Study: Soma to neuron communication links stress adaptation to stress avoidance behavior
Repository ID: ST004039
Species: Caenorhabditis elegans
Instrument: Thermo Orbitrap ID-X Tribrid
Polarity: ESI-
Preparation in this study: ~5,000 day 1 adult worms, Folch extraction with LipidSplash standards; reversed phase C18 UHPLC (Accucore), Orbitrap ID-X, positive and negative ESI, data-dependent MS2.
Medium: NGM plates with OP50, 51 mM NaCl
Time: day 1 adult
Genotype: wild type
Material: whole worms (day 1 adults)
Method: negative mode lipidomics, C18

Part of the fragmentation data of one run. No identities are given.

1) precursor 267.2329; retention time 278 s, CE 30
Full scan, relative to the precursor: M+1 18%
strong (>30%): 267.2328
weak (<5%): 267.1578 267.2933 267.3082

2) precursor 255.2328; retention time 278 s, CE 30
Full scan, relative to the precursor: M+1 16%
strong (>30%): 255.2328
weak (<5%): 255.1615 255.2003 255.3038

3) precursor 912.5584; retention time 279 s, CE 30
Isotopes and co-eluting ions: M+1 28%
strong (>30%): 281.2483 506.3256 838.5251
medium (5-30%): 155.0711 168.0409 170.9499 207.1397 224.0691 253.1981 625.0693

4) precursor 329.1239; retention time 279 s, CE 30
strong (>30%): 59.0139 87.0086 143.0715
medium (5-30%): 260.7880

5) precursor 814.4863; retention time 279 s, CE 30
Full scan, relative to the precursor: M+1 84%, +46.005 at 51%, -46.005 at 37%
strong (>30%): 196.0387 269.2486
medium (5-30%): 100.8830 140.0115 301.2192 722.2968 797.8439

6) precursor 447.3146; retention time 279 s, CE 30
strong (>30%): 267.2328
medium (5-30%): 52.5695 53.5090 55.2544 59.0140 82.7667 102.5945 187.9937

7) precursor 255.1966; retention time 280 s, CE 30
strong (>30%): 255.2328
weak (<5%): 255.1627 255.2016 255.3037

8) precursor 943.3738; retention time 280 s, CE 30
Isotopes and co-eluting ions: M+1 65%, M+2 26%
strong (>30%): 943.3723
medium (5-30%): 122.9849 295.2650 509.3422
weak (<5%): 146.8648 151.1790

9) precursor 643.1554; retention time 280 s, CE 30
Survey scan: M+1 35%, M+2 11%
strong (>30%): 284.9738 353.0367
medium (5-30%): 421.1015 521.5790

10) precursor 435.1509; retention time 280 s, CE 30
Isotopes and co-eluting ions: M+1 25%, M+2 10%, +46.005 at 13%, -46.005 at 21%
strong (>30%): 435.1513
medium (5-30%): 59.0140 73.0294 255.2328
weak (<5%): 383.0278

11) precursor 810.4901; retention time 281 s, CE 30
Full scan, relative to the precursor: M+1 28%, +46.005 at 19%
strong (>30%): 91.9086 196.0372 281.2496 283.2667 552.0014 810.4975
medium (5-30%): 133.9471

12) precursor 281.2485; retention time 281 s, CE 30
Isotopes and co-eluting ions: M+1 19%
strong (>30%): 281.2485
weak (<5%): 281.1410 281.1831 281.3303

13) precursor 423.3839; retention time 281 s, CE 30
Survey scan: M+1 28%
strong (>30%): 423.3848
weak (<5%): 60.9957 334.1104

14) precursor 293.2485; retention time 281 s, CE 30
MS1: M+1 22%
strong (>30%): 50.2349 52.3409 54.4680 58.7274 59.8212 86.7532 119.6216 147.2826 154.0580 193.4888 215.8028 293.2468

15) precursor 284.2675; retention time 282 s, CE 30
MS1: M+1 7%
strong (>30%): 284.2681
medium (5-30%): 59.0140 87.0091 151.9683 207.1408

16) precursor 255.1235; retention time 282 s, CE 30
strong (>30%): 255.2329
weak (<5%): 255.1620 255.2019 255.2868 255.3034

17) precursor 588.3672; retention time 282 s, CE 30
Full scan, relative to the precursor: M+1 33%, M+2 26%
strong (>30%): 64.6667 67.5636 70.8816 82.4710 92.8343 588.3606

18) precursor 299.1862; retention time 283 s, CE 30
strong (>30%): 59.0138 87.0089 217.0033 299.1884
medium (5-30%): 180.0038

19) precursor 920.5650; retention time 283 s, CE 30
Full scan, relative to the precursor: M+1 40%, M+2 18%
strong (>30%): 301.2179 303.2335 319.2277
medium (5-30%): 168.0433 257.2285 304.2365 317.2115 747.2634

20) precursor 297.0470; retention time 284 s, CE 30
strong (>30%): 169.1401 199.1924 215.0925

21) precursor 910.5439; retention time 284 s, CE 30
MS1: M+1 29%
strong (>30%): 111.0451 281.2483 836.5109
medium (5-30%): 112.9357 135.0809 153.0548 279.2320 281.2137

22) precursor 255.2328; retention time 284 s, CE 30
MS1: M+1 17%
strong (>30%): 255.2329
weak (<5%): 255.1617 255.2017 255.3034

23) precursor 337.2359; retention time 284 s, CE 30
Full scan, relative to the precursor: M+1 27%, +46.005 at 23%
strong (>30%): 255.2327
medium (5-30%): 59.0140 147.9559 255.1997 337.2329

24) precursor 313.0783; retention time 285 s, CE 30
strong (>30%): 59.0139 91.0219
medium (5-30%): 87.0079 196.2083

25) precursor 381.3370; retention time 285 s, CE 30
strong (>30%): 381.3411
medium (5-30%): 59.0136 59.9213 293.2066

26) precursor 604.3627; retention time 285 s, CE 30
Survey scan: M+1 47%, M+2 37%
strong (>30%): 66.0290 68.6310 110.2303 401.7602

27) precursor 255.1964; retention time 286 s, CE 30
strong (>30%): 255.2327
weak (<5%): 255.1614 255.2006 255.3038

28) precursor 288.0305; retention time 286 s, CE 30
strong (>30%): 59.0138
medium (5-30%): 203.9724 227.9730
weak (<5%): 185.9641 228.9816

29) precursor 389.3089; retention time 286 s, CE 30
strong (>30%): 59.0138
medium (5-30%): 74.9360 196.2507
weak (<5%): 145.0542

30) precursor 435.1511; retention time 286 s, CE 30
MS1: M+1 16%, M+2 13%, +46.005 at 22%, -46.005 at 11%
strong (>30%): 435.1516
medium (5-30%): 59.0139 255.2322 419.1223
weak (<5%): 57.0347 102.9809 224.9513 228.2803

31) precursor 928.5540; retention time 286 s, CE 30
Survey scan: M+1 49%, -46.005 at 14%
strong (>30%): 281.2482
medium (5-30%): 224.0698 261.1547 548.5361 706.3606 875.7099

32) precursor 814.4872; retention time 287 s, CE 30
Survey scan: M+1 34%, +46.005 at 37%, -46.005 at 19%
strong (>30%): 141.1423 196.0383 269.2498 301.2176
medium (5-30%): 127.1595

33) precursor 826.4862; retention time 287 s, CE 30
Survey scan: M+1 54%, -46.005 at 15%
strong (>30%): 196.0375 281.2487 295.2634 301.2181
medium (5-30%): 97.0666 283.2631

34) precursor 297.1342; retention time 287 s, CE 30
strong (>30%): 297.2442 297.2816
medium (5-30%): 297.1365 297.2033

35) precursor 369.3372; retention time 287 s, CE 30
strong (>30%): 59.0139 66.6376 76.5675 173.4081 202.3050 312.4250

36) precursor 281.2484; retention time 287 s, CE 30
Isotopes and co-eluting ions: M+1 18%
strong (>30%): 281.2485
weak (<5%): 281.1405 281.1832 281.3301

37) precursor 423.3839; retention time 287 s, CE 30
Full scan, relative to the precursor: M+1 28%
strong (>30%): 423.3854
weak (<5%): 114.1707 165.8014 265.6794 405.5575

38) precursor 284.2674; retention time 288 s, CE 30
strong (>30%): 284.2678
medium (5-30%): 59.0138 118.9414

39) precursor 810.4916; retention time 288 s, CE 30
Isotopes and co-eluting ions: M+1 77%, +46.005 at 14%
strong (>30%): 281.2485 283.2651 810.4907
medium (5-30%): 155.0717 196.0365 213.1312 227.1458 267.1749 792.4799

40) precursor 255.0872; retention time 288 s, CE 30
strong (>30%): 255.2330
weak (<5%): 255.1621 255.2878 255.3033

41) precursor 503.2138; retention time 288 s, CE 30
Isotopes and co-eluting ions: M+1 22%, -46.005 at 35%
strong (>30%): 503.2153
medium (5-30%): 59.0138 313.1354 366.4251 395.3179

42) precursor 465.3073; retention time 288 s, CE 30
strong (>30%): 57.0348 59.0140 61.9885 405.2845

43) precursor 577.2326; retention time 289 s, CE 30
strong (>30%): 493.1427 561.2059
medium (5-30%): 94.8915 97.0663

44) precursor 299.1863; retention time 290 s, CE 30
strong (>30%): 59.0139 87.0088 217.0040 299.1888
medium (5-30%): 97.0663 122.8817

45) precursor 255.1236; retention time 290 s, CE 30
strong (>30%): 255.2331
weak (<5%): 255.1626 255.3038

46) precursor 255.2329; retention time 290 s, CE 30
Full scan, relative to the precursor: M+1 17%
strong (>30%): 255.2330
weak (<5%): 255.1624 255.2870 255.3032

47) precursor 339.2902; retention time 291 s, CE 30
strong (>30%): 339.2927
medium (5-30%): 53.9749 59.0137 61.9884 255.2315 257.2402

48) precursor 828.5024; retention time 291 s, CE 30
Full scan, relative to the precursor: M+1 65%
strong (>30%): 283.2644 828.5118
medium (5-30%): 140.0115 196.0383 281.2520 290.8944 303.2394 607.9746 675.2109

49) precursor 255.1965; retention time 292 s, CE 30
strong (>30%): 255.2330
weak (<5%): 255.1636 255.3038

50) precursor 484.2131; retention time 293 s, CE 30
strong (>30%): 59.0138 255.2323
medium (5-30%): 61.9883 76.9086 117.9089 255.2587 321.9722 424.1984

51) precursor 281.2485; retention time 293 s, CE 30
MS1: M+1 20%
strong (>30%): 281.2487
weak (<5%): 281.1673 281.1837 281.3130 281.3299

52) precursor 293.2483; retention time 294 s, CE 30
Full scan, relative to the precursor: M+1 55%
strong (>30%): 293.2487
medium (5-30%): 59.0137 193.1601 223.0483 249.1860

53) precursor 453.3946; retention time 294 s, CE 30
strong (>30%): 453.3978
medium (5-30%): 61.9884 81.9093 421.1378

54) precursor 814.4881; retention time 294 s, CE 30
strong (>30%): 269.2486 283.2644
medium (5-30%): 158.1714 196.0382 301.2206 506.0057

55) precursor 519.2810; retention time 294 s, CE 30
strong (>30%): 59.0137 61.9884 113.0613 197.9136

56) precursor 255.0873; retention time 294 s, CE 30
strong (>30%): 255.2329
weak (<5%): 255.1637

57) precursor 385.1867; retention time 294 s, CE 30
strong (>30%): 59.0140 113.0608 385.1840

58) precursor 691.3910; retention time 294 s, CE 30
strong (>30%): 154.9820 187.0471 255.2335 432.1556

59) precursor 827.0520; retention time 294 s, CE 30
strong (>30%): 140.0117 196.0384 281.2491
medium (5-30%): 301.2178 700.4060 711.4774

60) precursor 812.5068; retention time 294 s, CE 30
strong (>30%): 281.2495 283.2643 464.3167 812.5010
medium (5-30%): 193.0594 404.9366

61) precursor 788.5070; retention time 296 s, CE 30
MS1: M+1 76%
strong (>30%): 281.2480 291.1993
medium (5-30%): 137.0988 140.0120 309.2064 321.9440

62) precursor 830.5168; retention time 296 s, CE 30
strong (>30%): 124.8906 281.2494 457.9629 480.3105 830.5200

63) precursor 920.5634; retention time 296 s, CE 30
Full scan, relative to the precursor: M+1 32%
strong (>30%): 301.2198 305.2488
medium (5-30%): 168.0434 224.0695 257.2263 264.1996 303.2336 315.1974 317.2149 319.2282 430.1931

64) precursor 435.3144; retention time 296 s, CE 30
strong (>30%): 59.0139 255.2315
medium (5-30%): 61.9883 70.0036 113.0602

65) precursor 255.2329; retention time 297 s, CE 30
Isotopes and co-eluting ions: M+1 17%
strong (>30%): 255.2330

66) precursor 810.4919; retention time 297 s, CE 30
strong (>30%): 113.0611 281.2493 283.2639 810.4962
medium (5-30%): 130.9732 311.1652 480.3146 634.0312

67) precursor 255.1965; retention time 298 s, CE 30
strong (>30%): 255.2330
weak (<5%): 255.1618 255.2025 255.2869 255.3033

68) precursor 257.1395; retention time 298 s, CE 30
strong (>30%): 59.0139 87.0087 153.0930 155.0715 213.1145 257.1414
medium (5-30%): 57.0345 89.0905 142.8276 197.0804 215.0944

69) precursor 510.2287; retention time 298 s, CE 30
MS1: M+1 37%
strong (>30%): 59.0138 281.2478
medium (5-30%): 61.9884

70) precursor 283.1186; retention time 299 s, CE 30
strong (>30%): 282.2520 283.2560
weak (<5%): 282.3162 282.3345

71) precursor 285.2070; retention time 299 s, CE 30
strong (>30%): 59.0139 87.0088 285.2052
medium (5-30%): 73.0560 191.8925 204.8518

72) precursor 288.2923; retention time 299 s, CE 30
strong (>30%): 59.0138
medium (5-30%): 203.9736 227.9722 288.2921
weak (<5%): 87.0090 185.9624 228.9806

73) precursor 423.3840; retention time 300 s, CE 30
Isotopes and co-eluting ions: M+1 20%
strong (>30%): 423.3850
weak (<5%): 61.9885 239.0751 304.3777 329.9921

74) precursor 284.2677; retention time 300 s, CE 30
strong (>30%): 59.0142 67.1635 150.2113

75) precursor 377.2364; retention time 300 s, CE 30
strong (>30%): 281.2483
medium (5-30%): 59.0140 79.5465 115.3284 122.2528 152.1775
weak (<5%): 141.6832 142.2786

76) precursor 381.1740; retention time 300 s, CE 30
strong (>30%): 74.9069 103.0818 178.1289 227.9884

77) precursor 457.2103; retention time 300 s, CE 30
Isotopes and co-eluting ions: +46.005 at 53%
strong (>30%): 59.0139 281.2488 425.1357
medium (5-30%): 50.9146 169.8717

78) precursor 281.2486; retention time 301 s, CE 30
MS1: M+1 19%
strong (>30%): 281.2488
weak (<5%): 281.1682 281.3308

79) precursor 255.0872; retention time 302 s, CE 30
strong (>30%): 255.2329
weak (<5%): 255.1615 255.2004

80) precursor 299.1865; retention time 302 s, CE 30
strong (>30%): 59.0139 87.0087 87.0454 217.0035 299.1894
medium (5-30%): 59.8945 165.0212

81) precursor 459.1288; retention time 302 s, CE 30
strong (>30%): 59.0139 89.0234 90.9827 113.0606 248.1680 407.1169

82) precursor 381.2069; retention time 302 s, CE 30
strong (>30%): 381.2086
medium (5-30%): 183.1319 217.0058

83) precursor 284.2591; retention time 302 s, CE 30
strong (>30%): 65.9345 129.9525 207.1199

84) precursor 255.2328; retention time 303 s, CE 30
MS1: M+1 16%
strong (>30%): 255.2329
weak (<5%): 255.1616 255.1997 255.3037

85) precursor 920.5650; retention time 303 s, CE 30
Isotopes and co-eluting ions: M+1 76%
strong (>30%): 305.2481 319.2270
medium (5-30%): 126.8397 128.9357 168.0427 224.0715 296.1647 301.2174 303.2333 304.2381 315.1967 317.2134 530.3248

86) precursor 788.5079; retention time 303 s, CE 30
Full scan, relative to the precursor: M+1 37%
strong (>30%): 171.1017 281.2483 291.1961
medium (5-30%): 137.0968 140.0120 282.2525 283.2622 309.2084 414.3841 417.8779 426.9123 429.7462 788.5099

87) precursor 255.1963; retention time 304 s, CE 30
strong (>30%): 255.2329
weak (<5%): 255.1612 255.2007

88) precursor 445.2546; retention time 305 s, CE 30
strong (>30%): 59.0140 87.0091 113.8955 143.0714 329.1714 336.4149 339.0851
medium (5-30%): 258.9528

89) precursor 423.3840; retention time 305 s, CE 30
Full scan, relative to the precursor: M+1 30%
strong (>30%): 51.6693 69.5398 75.5742 85.4953 158.2220 200.4665 301.1599

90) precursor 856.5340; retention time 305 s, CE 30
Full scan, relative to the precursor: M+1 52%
strong (>30%): 153.1831 229.2852 241.2185 275.1656 279.2326 281.2497 330.2207

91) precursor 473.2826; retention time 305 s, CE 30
strong (>30%): 473.2817
medium (5-30%): 51.0274 59.0139 87.0082 131.9073 143.0726 152.1741 177.0436 276.8559
